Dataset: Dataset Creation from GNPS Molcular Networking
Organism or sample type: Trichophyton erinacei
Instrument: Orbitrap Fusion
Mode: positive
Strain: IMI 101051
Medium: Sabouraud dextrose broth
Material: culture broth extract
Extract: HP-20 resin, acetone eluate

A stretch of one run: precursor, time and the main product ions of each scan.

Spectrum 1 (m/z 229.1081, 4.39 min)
144.108 / 5; 156.120 / 87; 157.033 / 10; 168.129 / 46; 169.108 / 6; 183.156 / 100; 184.161 / 13; 185.115 / 15; 201.153 / 3

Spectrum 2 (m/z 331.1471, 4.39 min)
202.101 / 12; 228.061 / 9; 229.117 / 9; 230.034 / 16; 253.078 / 14; 254.101 / 8; 271.108 / 100; 272.131 / 15; 283.142 / 9; 285.117 / 13; 296.039 / 9; 301.147 / 15; 313.097 / 31; 314.057 / 14

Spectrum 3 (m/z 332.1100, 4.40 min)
131.060 / 30; 202.059 / 100; 203.021 / 25; 228.142 / 11; 230.073 / 47; 241.122 / 13; 270.089 / 40; 271.117 / 94; 272.100 / 29; 285.118 / 17; 295.101 / 12; 301.115 / 16; 313.127 / 49; 314.104 / 34

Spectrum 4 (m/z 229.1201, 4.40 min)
144.109 / 4; 156.074 / 94; 157.080 / 9; 168.095 / 46; 169.088 / 8; 170.070 / 3; 183.087 / 100; 184.119 / 22; 185.109 / 20; 186.151 / 4; 201.038 / 5; 211.074 / 3

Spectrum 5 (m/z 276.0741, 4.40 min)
130.079 / 14; 132.064 / 7; 144.103 / 51; 145.187 / 6; 155.964 / 25; 168.086 / 5; 186.084 / 31; 198.189 / 4; 222.081 / 4; 240.116 / 13; 246.230 / 8; 249.099 / 4; 258.101 / 100; 258.986 / 4

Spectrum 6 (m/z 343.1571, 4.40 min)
127.069 / 19; 155.049 / 55; 189.089 / 100; 268.126 / 23; 269.105 / 3; 286.085 / 2; 325.077 / 3; 326.155 / 2

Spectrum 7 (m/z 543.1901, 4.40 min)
286.183 / 27; 399.289 / 7; 424.184 / 100; 425.150 / 27; 468.235 / 7; 477.235 / 12; 495.879 / 8; 498.504 / 7; 507.278 / 17; 508.188 / 10; 515.212 / 11; 524.354 / 20; 525.316 / 37; 526.251 / 21

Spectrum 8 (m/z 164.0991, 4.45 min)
70.980 / 44; 94.099 / 55; 107.983 / 28; 120.891 / 62; 123.034 / 100; 135.087 / 16; 148.908 / 74; 150.119 / 9

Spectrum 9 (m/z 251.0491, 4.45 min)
151.056 / 10; 165.066 / 20; 167.070 / 44; 178.978 / 12; 182.120 / 9; 190.988 / 11; 194.056 / 13; 207.025 / 18; 207.989 / 15; 221.105 / 100; 222.029 / 45; 224.047 / 11; 233.124 / 12; 247.089 / 45

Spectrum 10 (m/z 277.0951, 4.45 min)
163.984 / 9; 202.195 / 6; 206.109 / 4; 217.993 / 4; 230.069 / 20; 231.031 / 8; 232.188 / 6; 233.961 / 8; 248.025 / 10; 249.067 / 100; 250.185 / 14; 258.064 / 13; 259.322 / 12; 260.248 / 16

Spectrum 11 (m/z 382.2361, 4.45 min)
172.106 / 7; 226.156 / 4; 240.164 / 3; 254.137 / 5; 255.137 / 3; 283.041 / 5; 309.242 / 5; 336.220 / 5; 337.147 / 14; 338.003 / 3; 354.164 / 100; 355.195 / 24; 364.170 / 92; 365.164 / 20

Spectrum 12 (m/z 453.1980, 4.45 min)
236.087 / 9; 311.103 / 18; 323.249 / 16; 325.257 / 7; 341.156 / 23; 351.240 / 11; 382.263 / 31; 408.161 / 17; 424.138 / 7; 425.277 / 53; 426.145 / 10; 434.227 / 13; 435.198 / 100; 436.185 / 35

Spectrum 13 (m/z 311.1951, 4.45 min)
115.967 / 3; 169.182 / 24; 173.147 / 3; 182.829 / 3; 197.110 / 16; 199.178 / 4; 212.126 / 22; 213.086 / 14; 236.117 / 43; 237.110 / 7; 266.298 / 6; 283.124 / 100; 284.026 / 11; 294.180 / 5

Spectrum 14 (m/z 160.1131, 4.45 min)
118.036 / 18; 132.052 / 100; 133.016 / 5; 142.047 / 43

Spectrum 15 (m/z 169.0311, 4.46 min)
84.094 / 20; 113.076 / 26; 124.100 / 4; 125.092 / 100; 126.065 / 4; 141.063 / 95; 150.990 / 4

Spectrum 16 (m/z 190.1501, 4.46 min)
120.029 / 3; 122.092 / 4; 143.959 / 4; 146.057 / 7; 147.162 / 6; 148.020 / 100; 149.055 / 20; 161.052 / 9; 162.117 / 30; 162.981 / 5; 172.149 / 12

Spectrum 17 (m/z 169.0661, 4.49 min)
124.051 / 45; 126.061 / 100; 139.112 / 71; 140.998 / 31; 142.069 / 91; 151.927 / 96; 155.163 / 53

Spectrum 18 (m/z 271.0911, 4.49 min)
169.085 / 71; 170.000 / 18; 184.167 / 3; 198.040 / 2; 211.160 / 26; 212.122 / 4; 225.116 / 4; 228.139 / 2; 253.093 / 100; 253.990 / 81; 254.855 / 7; 257.018 / 3

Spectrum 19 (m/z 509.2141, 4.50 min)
285.134 / 19; 353.300 / 5; 381.194 / 20; 381.978 / 4; 396.104 / 16; 412.131 / 10; 424.104 / 9; 438.184 / 18; 464.242 / 18; 465.197 / 6; 481.230 / 100; 482.168 / 23; 491.243 / 67; 492.248 / 16

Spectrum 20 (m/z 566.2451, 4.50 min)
285.161 / 6; 452.183 / 8; 453.240 / 18; 454.153 / 4; 469.321 / 6; 493.265 / 4; 495.308 / 4; 509.259 / 12; 521.275 / 13; 522.220 / 6; 538.232 / 58; 539.269 / 16; 548.202 / 100; 549.140 / 32

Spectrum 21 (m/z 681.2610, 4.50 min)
286.106 / 41; 339.114 / 11; 343.098 / 8; 351.053 / 5; 396.136 / 25; 397.259 / 7; 493.170 / 27; 494.227 / 9; 511.209 / 100; 512.254 / 24; 567.294 / 13; 568.248 / 8; 607.291 / 6; 663.180 / 11

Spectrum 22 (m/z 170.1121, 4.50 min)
84.101 / 11; 100.136 / 22; 112.061 / 100; 113.045 / 2; 140.023 / 3; 152.127 / 8

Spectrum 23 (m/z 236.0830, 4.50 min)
93.013 / 2; 109.137 / 3; 120.086 / 34; 121.070 / 2; 148.065 / 13; 176.010 / 100; 177.050 / 8; 208.099 / 2; 218.081 / 3

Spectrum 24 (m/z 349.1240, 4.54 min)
144.099 / 4; 202.164 / 11; 229.081 / 100; 229.884 / 5; 247.096 / 5; 258.127 / 3; 259.102 / 5; 271.069 / 19; 276.121 / 17; 313.164 / 5; 314.146 / 4; 331.125 / 82; 332.103 / 67; 333.083 / 3

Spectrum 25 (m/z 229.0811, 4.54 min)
144.065 / 5; 156.080 / 81; 157.052 / 4; 168.063 / 43; 169.021 / 8; 183.064 / 100; 183.944 / 15; 185.048 / 17; 201.057 / 6; 211.017 / 2

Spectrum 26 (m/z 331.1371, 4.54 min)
202.109 / 9; 228.119 / 9; 230.069 / 12; 253.128 / 12; 254.090 / 10; 258.102 / 11; 271.112 / 100; 272.101 / 14; 283.083 / 9; 285.069 / 13; 295.123 / 9; 301.092 / 22; 313.138 / 44; 314.100 / 17

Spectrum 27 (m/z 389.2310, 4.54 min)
245.125 / 13; 323.206 / 78; 324.183 / 9; 353.174 / 8; 354.198 / 2; 371.186 / 100; 372.129 / 13

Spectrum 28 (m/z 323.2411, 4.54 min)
96.080 / 10; 164.132 / 81; 165.099 / 9; 210.128 / 57; 210.994 / 10; 277.151 / 100; 278.130 / 23; 305.129 / 4

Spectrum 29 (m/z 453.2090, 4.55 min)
226.042 / 6; 283.271 / 4; 297.171 / 6; 311.076 / 11; 325.137 / 13; 351.051 / 10; 354.097 / 8; 382.169 / 24; 408.148 / 17; 424.123 / 8; 425.241 / 91; 426.175 / 35; 435.227 / 100; 436.199 / 29

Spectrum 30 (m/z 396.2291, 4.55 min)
169.011 / 5; 186.091 / 3; 197.055 / 4; 226.031 / 5; 240.016 / 5; 254.113 / 16; 283.041 / 5; 297.139 / 22; 325.119 / 9; 351.091 / 7; 368.157 / 100; 369.213 / 15; 378.219 / 18; 379.175 / 4
